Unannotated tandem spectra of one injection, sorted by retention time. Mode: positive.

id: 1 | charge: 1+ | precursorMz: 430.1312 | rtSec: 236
#m/z | intensidade
97.0112 | 100
430.1318 | 6

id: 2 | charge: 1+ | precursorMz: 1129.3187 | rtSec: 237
#m/z | intensidade
91.0580 | 45
167.0558 | 58
225.0434 | 55
239.0954 | 94
285.0099 | 37
299.0623 | 100
355.0705 | 76
356.0704 | 36
359.0287 | 83
360.0285 | 35

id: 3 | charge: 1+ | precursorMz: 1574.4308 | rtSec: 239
#m/z | intensidade
149.0451 | 29
167.0555 | 62
221.0847 | 36
225.0430 | 72
239.0955 | 90
285.0098 | 36
299.0622 | 100
355.0691 | 53
359.0297 | 58
360.0285 | 21

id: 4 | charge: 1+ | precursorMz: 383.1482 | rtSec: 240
#m/z | intensidade
81.0704 | 1
210.0905 | 1
323.1289 | 1
343.1356 | 29
360.0289 | 1
363.1419 | 14
383.1482 | 100

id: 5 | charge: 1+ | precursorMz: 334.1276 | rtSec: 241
#m/z | intensidade
95.0860 | 1
109.1017 | 2
216.9298 | 2
274.1092 | 3
294.1151 | 100
314.1213 | 72
334.1270 | 34

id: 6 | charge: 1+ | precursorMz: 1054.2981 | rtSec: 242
#m/z | intensidade
73.0475 | 45
91.0581 | 28
149.0451 | 28
167.0558 | 41
225.0432 | 42
239.0954 | 69
285.0102 | 31
299.0621 | 100
355.0704 | 86
359.0293 | 67

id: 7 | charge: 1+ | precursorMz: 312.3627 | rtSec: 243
#m/z | intensidade
60.0815 | 1
312.3628 | 100

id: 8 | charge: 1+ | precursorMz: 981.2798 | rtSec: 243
#m/z | intensidade
73.0475 | 38
91.0581 | 59
167.0558 | 57
225.0432 | 45
239.0953 | 71
299.0618 | 100
300.0634 | 42
355.0707 | 45
359.0290 | 79
360.0299 | 39

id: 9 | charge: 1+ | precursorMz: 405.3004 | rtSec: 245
#m/z | intensidade
69.0705 | 22
81.0706 | 23
95.0861 | 38
109.1016 | 57
121.1013 | 22
123.1169 | 22
131.0856 | 23
271.2420 | 53
295.2423 | 61
313.2530 | 100

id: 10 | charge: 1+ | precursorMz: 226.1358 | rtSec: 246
#m/z | intensidade
151.0882 | 1
208.1249 | 1
226.1359 | 100

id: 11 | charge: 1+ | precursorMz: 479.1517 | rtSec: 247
#m/z | intensidade
97.0112 | 100
215.9717 | 2
215.9973 | 1
479.1522 | 7

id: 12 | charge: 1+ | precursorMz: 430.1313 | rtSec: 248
#m/z | intensidade
97.0112 | 100
430.1315 | 6

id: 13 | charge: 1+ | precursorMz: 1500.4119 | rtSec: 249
#m/z | intensidade
149.0456 | 27
167.0560 | 52
221.0850 | 27
225.0435 | 67
239.0954 | 93
285.0103 | 31
299.0625 | 100
300.0634 | 28
355.0709 | 53
359.0288 | 61

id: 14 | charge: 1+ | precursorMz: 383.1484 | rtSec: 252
#m/z | intensidade
81.0703 | 1
109.1018 | 1
210.0900 | 1
216.9203 | 1
216.9469 | 1
323.1297 | 1
343.1357 | 33
360.0282 | 1
363.1419 | 15
383.1483 | 100

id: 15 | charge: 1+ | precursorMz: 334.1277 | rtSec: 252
#m/z | intensidade
109.1017 | 2
274.1094 | 3
294.1152 | 100
314.1215 | 77
334.1277 | 36

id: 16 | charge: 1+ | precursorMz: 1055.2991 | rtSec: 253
#m/z | intensidade
73.0475 | 53
91.0579 | 43
167.0557 | 54
225.0432 | 50
239.0953 | 75
299.0620 | 100
300.0627 | 39
355.0705 | 71
356.0713 | 38
359.0293 | 61

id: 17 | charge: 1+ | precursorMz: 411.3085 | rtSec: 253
#m/z | intensidade
81.0529 | 2
99.0634 | 3
337.2715 | 13
393.2965 | 1
411.3085 | 100

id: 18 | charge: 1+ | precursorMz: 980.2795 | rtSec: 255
#m/z | intensidade
73.0475 | 33
91.0580 | 42
167.0558 | 41
221.0855 | 21
225.0431 | 38
239.0951 | 54
285.0104 | 25
299.0621 | 100
355.0707 | 49
359.0291 | 76

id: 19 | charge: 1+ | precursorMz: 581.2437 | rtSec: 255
#m/z | intensidade
57.0707 | 24
83.0498 | 16
147.1170 | 19
215.1571 | 9
239.0470 | 15
337.0239 | 73
393.0867 | 43
469.1182 | 36
525.1810 | 100
581.2433 | 88

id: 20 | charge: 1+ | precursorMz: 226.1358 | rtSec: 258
#m/z | intensidade
151.0887 | 1
208.1255 | 1
226.1359 | 100

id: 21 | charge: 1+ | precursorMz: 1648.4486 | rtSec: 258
#m/z | intensidade
149.0456 | 24
167.0560 | 63
221.0836 | 29
225.0435 | 67
239.0955 | 95
285.0102 | 38
299.0624 | 100
300.0643 | 28
355.0701 | 49
359.0296 | 67

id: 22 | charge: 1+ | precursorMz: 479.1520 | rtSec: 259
#m/z | intensidade
97.0113 | 100
215.9755 | 2
216.0002 | 1
479.1522 | 8

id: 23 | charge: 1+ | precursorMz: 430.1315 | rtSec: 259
#m/z | intensidade
85.0291 | 6
86.0324 | 1
97.0113 | 100
311.2949 | 7
430.1317 | 6

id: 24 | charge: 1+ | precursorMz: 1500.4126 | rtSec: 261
#m/z | intensidade
149.0455 | 30
167.0559 | 46
215.7971 | 42
225.0437 | 62
239.0954 | 93
285.0106 | 35
299.0622 | 100
300.0643 | 27
355.0712 | 52
359.0291 | 57

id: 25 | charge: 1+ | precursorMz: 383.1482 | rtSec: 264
#m/z | intensidade
81.0704 | 1
109.1017 | 1
210.0906 | 2
216.9251 | 2
323.1298 | 1
327.0794 | 1
343.1360 | 30
360.0285 | 1
363.1421 | 15
383.1484 | 100

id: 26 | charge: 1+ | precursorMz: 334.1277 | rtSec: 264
#m/z | intensidade
109.1011 | 1
217.9438 | 2
274.1097 | 3
294.1153 | 100
314.1216 | 72
334.1280 | 36

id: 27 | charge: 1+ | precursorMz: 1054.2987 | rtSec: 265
#m/z | intensidade
73.0475 | 46
91.0580 | 30
149.0452 | 29
167.0557 | 47
225.0430 | 38
239.0953 | 64
285.0100 | 35
299.0621 | 100
355.0703 | 82
359.0292 | 67

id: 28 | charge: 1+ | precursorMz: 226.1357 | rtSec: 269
#m/z | intensidade
151.0885 | 1
208.1247 | 1
226.1359 | 100

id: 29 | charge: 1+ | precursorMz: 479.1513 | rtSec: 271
#m/z | intensidade
97.0112 | 100
215.9729 | 2
215.9975 | 1
479.1524 | 7

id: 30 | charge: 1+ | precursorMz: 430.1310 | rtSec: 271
#m/z | intensidade
97.0112 | 100
311.2948 | 9
430.1314 | 6

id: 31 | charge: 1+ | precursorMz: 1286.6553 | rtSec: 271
#m/z | intensidade
104.1075 | 78
124.9998 | 3
184.0736 | 100
258.1105 | 2
341.3061 | 3
506.3604 | 16
524.3720 | 70

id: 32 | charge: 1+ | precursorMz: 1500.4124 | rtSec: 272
#m/z | intensidade
149.0447 | 27
167.0557 | 58
221.0853 | 28
225.0433 | 65
239.0950 | 79
285.0103 | 30
299.0620 | 100
300.0628 | 30
355.0709 | 48
359.0289 | 63

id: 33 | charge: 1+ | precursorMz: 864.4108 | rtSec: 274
#m/z | intensidade
60.0814 | 5
60.9133 | 2
86.0969 | 2
89.0601 | 2
100.1124 | 3
102.0919 | 2
102.1282 | 100
104.1075 | 2
184.0737 | 25
185.0766 | 1

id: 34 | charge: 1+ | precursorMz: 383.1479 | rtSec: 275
#m/z | intensidade
81.0704 | 1
95.0861 | 1
109.1011 | 1
210.0905 | 1
216.9187 | 1
216.9445 | 1
343.1357 | 28
360.0287 | 1
363.1418 | 14
383.1482 | 100

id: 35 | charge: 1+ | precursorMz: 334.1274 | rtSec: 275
#m/z | intensidade
274.1091 | 3
294.1152 | 100
314.1214 | 78
334.1277 | 38

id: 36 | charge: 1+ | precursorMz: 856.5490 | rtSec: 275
#m/z | intensidade
60.0815 | 2
86.0970 | 7
125.0001 | 3
184.0736 | 100

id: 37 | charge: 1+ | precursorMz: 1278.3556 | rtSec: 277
#m/z | intensidade
149.0449 | 25
167.0557 | 52
225.0435 | 55
239.0953 | 81
285.0098 | 27
299.0624 | 100
300.0624 | 30
355.0700 | 55
356.0684 | 24
359.0288 | 66

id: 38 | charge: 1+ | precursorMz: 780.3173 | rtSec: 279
#m/z | intensidade
135.0806 | 91
211.1117 | 16
251.1434 | 59
255.1018 | 100
295.1331 | 100
509.1961 | 33
549.2292 | 27
625.2601 | 10
719.2979 | 9
763.2847 | 8

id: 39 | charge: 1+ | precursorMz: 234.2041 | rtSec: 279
#m/z | intensidade
73.0291 | 1
215.7565 | 1
234.2043 | 100

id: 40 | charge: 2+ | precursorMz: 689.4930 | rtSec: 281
#m/z | intensidade
97.1015 | 9
102.0678 | 15
117.0914 | 15
131.0708 | 9
133.0862 | 100
155.0993 | 9
177.1126 | 45
184.0735 | 11
219.2474 | 15
221.1385 | 12

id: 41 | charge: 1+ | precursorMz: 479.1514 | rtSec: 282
#m/z | intensidade
97.0112 | 100
479.1519 | 7

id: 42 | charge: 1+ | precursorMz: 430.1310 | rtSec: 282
#m/z | intensidade
97.0112 | 100
430.1311 | 6

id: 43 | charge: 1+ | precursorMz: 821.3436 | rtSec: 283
#m/z | intensidade
59.0611 | 100
60.0816 | 1
60.9168 | 2
86.0972 | 5
125.0004 | 2
184.0737 | 59
185.0773 | 3
301.6819 | 2
701.7933 | 1

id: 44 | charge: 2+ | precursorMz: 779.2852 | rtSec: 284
#m/z | intensidade
135.0807 | 100
151.0757 | 6
184.0733 | 16
211.1119 | 7
251.1434 | 51
255.1017 | 34
267.1378 | 7
271.0970 | 12
295.1332 | 52
509.1959 | 8

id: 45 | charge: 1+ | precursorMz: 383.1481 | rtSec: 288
#m/z | intensidade
81.0708 | 1
109.1013 | 1
210.0906 | 1
216.9172 | 1
216.9437 | 1
327.0771 | 1
343.1359 | 31
360.0305 | 1
363.1421 | 14
383.1483 | 100

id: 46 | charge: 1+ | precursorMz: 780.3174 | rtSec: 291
#m/z | intensidade
135.0807 | 100
211.1116 | 13
251.1432 | 67
255.1019 | 88
295.1331 | 100
509.1985 | 28
549.2297 | 23
625.2573 | 8
719.3002 | 10
763.2854 | 9

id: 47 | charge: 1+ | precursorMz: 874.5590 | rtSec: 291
#m/z | intensidade
86.0971 | 7
125.0001 | 3
184.0736 | 100
185.0769 | 1

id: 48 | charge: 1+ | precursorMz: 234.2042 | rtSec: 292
#m/z | intensidade
215.7599 | 1
234.2043 | 100

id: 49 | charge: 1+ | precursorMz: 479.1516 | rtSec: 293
#m/z | intensidade
97.0112 | 100
219.2459 | 1
479.1524 | 7

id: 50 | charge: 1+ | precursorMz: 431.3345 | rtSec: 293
#m/z | intensidade
97.0112 | 93
98.0149 | 26
99.0070 | 10
99.0631 | 2
123.0809 | 2
215.1981 | 2
215.2242 | 4
357.2982 | 18
361.0288 | 2
431.3347 | 100

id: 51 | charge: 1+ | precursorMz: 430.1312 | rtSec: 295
#m/z | intensidade
97.0112 | 100
191.0820 | 2
430.1317 | 5

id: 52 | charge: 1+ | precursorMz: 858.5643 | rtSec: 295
#m/z | intensidade
60.0815 | 2
86.0970 | 7
125.0002 | 3
184.0736 | 100
185.0760 | 1

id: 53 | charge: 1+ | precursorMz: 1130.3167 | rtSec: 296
#m/z | intensidade
91.0579 | 48
149.0451 | 40
167.0557 | 61
225.0433 | 65
239.0953 | 89
285.0100 | 40
299.0621 | 100
355.0702 | 76
356.0713 | 33
359.0289 | 77

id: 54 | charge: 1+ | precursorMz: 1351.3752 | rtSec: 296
#m/z | intensidade
149.0449 | 23
167.0560 | 56
221.0849 | 27
225.0431 | 54
239.0954 | 92
285.0094 | 26
299.0620 | 100
300.0630 | 24
355.0706 | 66
359.0291 | 63

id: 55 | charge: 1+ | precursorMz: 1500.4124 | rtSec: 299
#m/z | intensidade
149.0453 | 29
167.0556 | 58
221.0849 | 30
225.0434 | 66
239.0952 | 95
285.0101 | 32
299.0621 | 100
300.0634 | 24
355.0704 | 65
359.0283 | 65

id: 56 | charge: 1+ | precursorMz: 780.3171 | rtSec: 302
#m/z | intensidade
135.0806 | 100
184.0736 | 31
211.1126 | 12
251.1434 | 62
255.1018 | 88
295.1331 | 98
509.1967 | 34
549.2282 | 28
719.2997 | 10
763.2958 | 11

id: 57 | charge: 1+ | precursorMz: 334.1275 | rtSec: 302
#m/z | intensidade
69.0706 | 2
95.0862 | 3
109.1016 | 3
123.0808 | 4
179.1434 | 5
274.1086 | 3
277.2167 | 4
294.1151 | 100
314.1213 | 74
334.1277 | 37

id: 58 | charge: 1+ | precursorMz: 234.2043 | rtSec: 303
#m/z | intensidade
234.1040 | 1
234.2043 | 100

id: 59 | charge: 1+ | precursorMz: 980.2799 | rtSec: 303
#m/z | intensidade
73.0475 | 33
91.0580 | 38
167.0557 | 46
225.0433 | 39
239.0952 | 60
285.0098 | 24
299.0621 | 100
355.0704 | 46
359.0289 | 77
415.0362 | 21

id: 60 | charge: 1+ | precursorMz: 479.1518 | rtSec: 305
#m/z | intensidade
97.0112 | 100
216.5208 | 2
479.1521 | 8

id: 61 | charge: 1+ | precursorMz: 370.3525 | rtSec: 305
#m/z | intensidade
63.0423 | 1
81.0528 | 1
99.0633 | 2
268.2641 | 1
296.3153 | 2
352.3424 | 1
370.3524 | 100

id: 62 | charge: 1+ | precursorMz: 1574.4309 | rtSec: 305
#m/z | intensidade
149.0448 | 28
167.0555 | 58
221.0853 | 39
225.0436 | 77
239.0953 | 97
285.0099 | 30
299.0619 | 100
300.0624 | 24
355.0703 | 61
359.0288 | 68

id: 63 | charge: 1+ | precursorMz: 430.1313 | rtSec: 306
#m/z | intensidade
97.0113 | 100
215.2233 | 3
430.1320 | 6

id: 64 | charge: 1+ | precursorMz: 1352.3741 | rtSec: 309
#m/z | intensidade
149.0450 | 30
167.0557 | 59
225.0431 | 70
239.0954 | 100
285.0097 | 30
299.0623 | 98
300.0618 | 33
355.0708 | 60
359.0285 | 71
360.0292 | 27

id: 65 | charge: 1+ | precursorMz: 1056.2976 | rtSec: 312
#m/z | intensidade
73.0475 | 67
91.0580 | 43
149.0452 | 35
167.0556 | 55
225.0430 | 51
239.0953 | 79
299.0620 | 100
355.0700 | 76
356.0705 | 35
359.0292 | 61

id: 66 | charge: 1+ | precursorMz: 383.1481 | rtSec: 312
#m/z | intensidade
81.0706 | 1
95.0860 | 1
210.0906 | 1
343.1356 | 29
360.0291 | 1
363.1419 | 15
383.1483 | 100

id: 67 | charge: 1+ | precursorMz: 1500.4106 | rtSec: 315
#m/z | intensidade
149.0450 | 34
167.0557 | 58
221.0844 | 35
225.0432 | 69
239.0955 | 95
285.0099 | 32
299.0622 | 100
300.0616 | 27
355.0707 | 58
359.0285 | 66

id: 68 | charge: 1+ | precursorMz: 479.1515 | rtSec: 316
#m/z | intensidade
97.0112 | 100
479.1520 | 8

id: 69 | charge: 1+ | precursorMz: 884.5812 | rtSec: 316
#m/z | intensidade
86.0970 | 7
104.1074 | 1
125.0001 | 3
184.0736 | 100

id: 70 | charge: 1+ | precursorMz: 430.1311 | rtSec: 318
#m/z | intensidade
97.0112 | 100
215.2203 | 3
430.1317 | 6

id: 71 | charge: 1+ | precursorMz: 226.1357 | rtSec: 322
#m/z | intensidade
81.0705 | 1
95.0861 | 1
151.0880 | 1
163.1485 | 1
173.1320 | 1
180.1749 | 1
184.0892 | 1
208.1245 | 1
226.1358 | 100

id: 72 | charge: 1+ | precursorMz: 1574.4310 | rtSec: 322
#m/z | intensidade
149.0450 | 30
167.0557 | 58
217.9293 | 24
221.0838 | 34
225.0433 | 69
239.0955 | 100
285.0094 | 29
299.0619 | 96
355.0702 | 52
359.0291 | 69

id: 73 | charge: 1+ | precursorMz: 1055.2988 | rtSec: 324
#m/z | intensidade
73.0475 | 62
91.0580 | 39
167.0558 | 48
225.0432 | 49
239.0953 | 82
299.0621 | 100
300.0630 | 33
355.0704 | 86
356.0711 | 44
359.0289 | 58

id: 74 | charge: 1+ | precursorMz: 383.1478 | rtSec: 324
#m/z | intensidade
81.0705 | 1
109.1014 | 1
210.0902 | 1
216.9327 | 2
323.1298 | 1
343.1357 | 29
360.0278 | 1
363.1419 | 15
383.1482 | 100

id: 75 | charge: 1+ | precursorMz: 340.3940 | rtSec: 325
#m/z | intensidade
60.0815 | 1
73.0474 | 1
91.0581 | 1
340.3941 | 100

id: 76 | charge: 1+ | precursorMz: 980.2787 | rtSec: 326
#m/z | intensidade
73.0475 | 31
91.0579 | 39
167.0555 | 44
225.0432 | 38
239.0952 | 56
285.0100 | 24
299.0620 | 100
355.0704 | 49
359.0286 | 76
415.0379 | 22

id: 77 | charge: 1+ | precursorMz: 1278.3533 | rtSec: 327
#m/z | intensidade
149.0454 | 30
167.0556 | 65
221.0846 | 27
225.0428 | 62
239.0950 | 79
285.0102 | 32
299.0616 | 100
300.0622 | 27
355.0708 | 64
359.0288 | 62

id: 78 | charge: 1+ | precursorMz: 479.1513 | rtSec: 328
#m/z | intensidade
97.0112 | 100
479.1524 | 8

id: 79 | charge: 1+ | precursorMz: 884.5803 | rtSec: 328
#m/z | intensidade
86.0971 | 7
125.0000 | 3
184.0736 | 100

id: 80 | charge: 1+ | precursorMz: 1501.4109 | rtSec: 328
#m/z | intensidade
149.0450 | 29
167.0559 | 57
221.0845 | 31
225.0428 | 71
239.0952 | 93
299.0621 | 100
300.0628 | 37
355.0699 | 57
356.0699 | 29
359.0283 | 55

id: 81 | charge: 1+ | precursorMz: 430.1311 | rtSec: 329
#m/z | intensidade
97.0112 | 100
430.1315 | 6

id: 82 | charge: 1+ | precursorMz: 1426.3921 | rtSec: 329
#m/z | intensidade
149.0452 | 32
167.0558 | 59
221.0842 | 26
225.0430 | 66
239.0952 | 100
285.0106 | 29
299.0623 | 96
300.0635 | 27
355.0701 | 57
359.0283 | 75

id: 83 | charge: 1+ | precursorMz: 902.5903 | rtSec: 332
#m/z | intensidade
86.0970 | 7
89.0603 | 2
104.1075 | 1
125.0002 | 3
133.0862 | 1
184.0736 | 100
217.0612 | 1

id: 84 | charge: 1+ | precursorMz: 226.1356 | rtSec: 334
#m/z | intensidade
151.0880 | 1
184.0890 | 1
208.1252 | 1
226.1358 | 100

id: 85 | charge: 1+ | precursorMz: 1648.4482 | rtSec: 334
#m/z | intensidade
149.0445 | 32
167.0554 | 56
221.0843 | 34
225.0434 | 64
239.0954 | 97
285.0110 | 33
299.0622 | 100
300.0630 | 26
355.0702 | 51
359.0287 | 64

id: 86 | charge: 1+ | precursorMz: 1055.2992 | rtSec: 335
#m/z | intensidade
73.0475 | 58
91.0580 | 39
167.0556 | 51
225.0431 | 54
239.0951 | 76
285.0100 | 39
299.0620 | 100
300.0630 | 40
355.0701 | 76
359.0291 | 55

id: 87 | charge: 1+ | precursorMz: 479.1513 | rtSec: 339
#m/z | intensidade
97.0112 | 100
479.1516 | 7

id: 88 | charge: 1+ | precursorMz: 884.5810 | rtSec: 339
#m/z | intensidade
86.0970 | 8
125.0001 | 4
184.0736 | 100

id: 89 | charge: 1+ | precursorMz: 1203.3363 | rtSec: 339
#m/z | intensidade
91.0581 | 24
167.0556 | 54
225.0428 | 54
239.0953 | 83
285.0095 | 30
299.0619 | 100
300.0628 | 27
355.0697 | 58
359.0289 | 65
360.0280 | 27

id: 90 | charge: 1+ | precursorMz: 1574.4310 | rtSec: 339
#m/z | intensidade
149.0450 | 28
167.0560 | 48
221.0847 | 33
225.0432 | 56
239.0950 | 80
285.0091 | 24
299.0623 | 100
300.0617 | 23
355.0707 | 58
359.0286 | 60

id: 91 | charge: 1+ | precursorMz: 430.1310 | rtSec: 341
#m/z | intensidade
97.0112 | 100
430.1315 | 6

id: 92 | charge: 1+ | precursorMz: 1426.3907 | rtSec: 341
#m/z | intensidade
149.0449 | 26
167.0557 | 52
221.0851 | 28
225.0434 | 63
239.0953 | 97
285.0092 | 30
299.0621 | 100
355.0707 | 55
359.0290 | 69
360.0292 | 24

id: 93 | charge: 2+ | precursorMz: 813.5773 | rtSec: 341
#m/z | intensidade
117.0918 | 12
124.0809 | 6
131.0707 | 6
133.0861 | 78
155.0992 | 6
177.1122 | 31
184.0736 | 100
185.0763 | 14
221.1385 | 10
709.5839 | 10

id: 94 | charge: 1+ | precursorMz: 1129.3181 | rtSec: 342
#m/z | intensidade
91.0579 | 41
167.0556 | 65
225.0431 | 58
239.0952 | 91
285.0098 | 36
299.0620 | 100
300.0626 | 35
355.0705 | 71
359.0288 | 83
360.0289 | 32

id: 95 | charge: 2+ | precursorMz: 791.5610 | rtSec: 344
#m/z | intensidade
117.0914 | 16
124.0812 | 9
131.0705 | 9
133.0861 | 100
155.0993 | 10
175.0968 | 5
177.1123 | 41
184.0736 | 27
221.1383 | 14
301.6346 | 9

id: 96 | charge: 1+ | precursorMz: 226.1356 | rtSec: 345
#m/z | intensidade
151.0891 | 1
184.0890 | 1
208.1251 | 1
226.1358 | 100

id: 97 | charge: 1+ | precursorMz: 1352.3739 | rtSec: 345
#m/z | intensidade
149.0453 | 26
167.0557 | 58
221.0853 | 28
225.0432 | 64
239.0954 | 100
285.0106 | 27
299.0623 | 91
355.0707 | 59
359.0289 | 73
360.0304 | 27

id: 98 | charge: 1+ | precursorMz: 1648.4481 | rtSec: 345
#m/z | intensidade
149.0450 | 34
167.0557 | 49
221.0850 | 28
225.0433 | 76
239.0952 | 100
240.0957 | 23
285.0105 | 31
299.0619 | 88
355.0700 | 55
359.0292 | 55

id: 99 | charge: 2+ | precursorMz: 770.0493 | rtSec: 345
#m/z | intensidade
117.0913 | 14
124.0811 | 8
131.0706 | 6
133.0861 | 100
134.0901 | 6
155.0996 | 7
177.1124 | 42
184.0735 | 58
199.1260 | 6
221.1387 | 9

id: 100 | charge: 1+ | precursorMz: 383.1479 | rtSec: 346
#m/z | intensidade
60.9176 | 1
81.0704 | 1
95.0859 | 1
109.1015 | 1
210.0907 | 1
327.0780 | 1
343.1355 | 31
360.0295 | 1
363.1417 | 14
383.1481 | 100

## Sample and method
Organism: Danio rerio
Acquired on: Thermo Q Exactive HF-X Orbitrap
Preparation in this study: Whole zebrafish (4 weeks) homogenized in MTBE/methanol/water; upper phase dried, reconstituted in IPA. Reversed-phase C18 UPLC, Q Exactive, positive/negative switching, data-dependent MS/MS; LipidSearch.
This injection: material: muscle; genotype: wild type; time: 4 weeks; method: reversed phase C18, positive/negative switching, lipidomics; chromatography: Reversed phase; ACQUITY UPLC BEH C18 (100 x 2.1mm,1.7um)
Title: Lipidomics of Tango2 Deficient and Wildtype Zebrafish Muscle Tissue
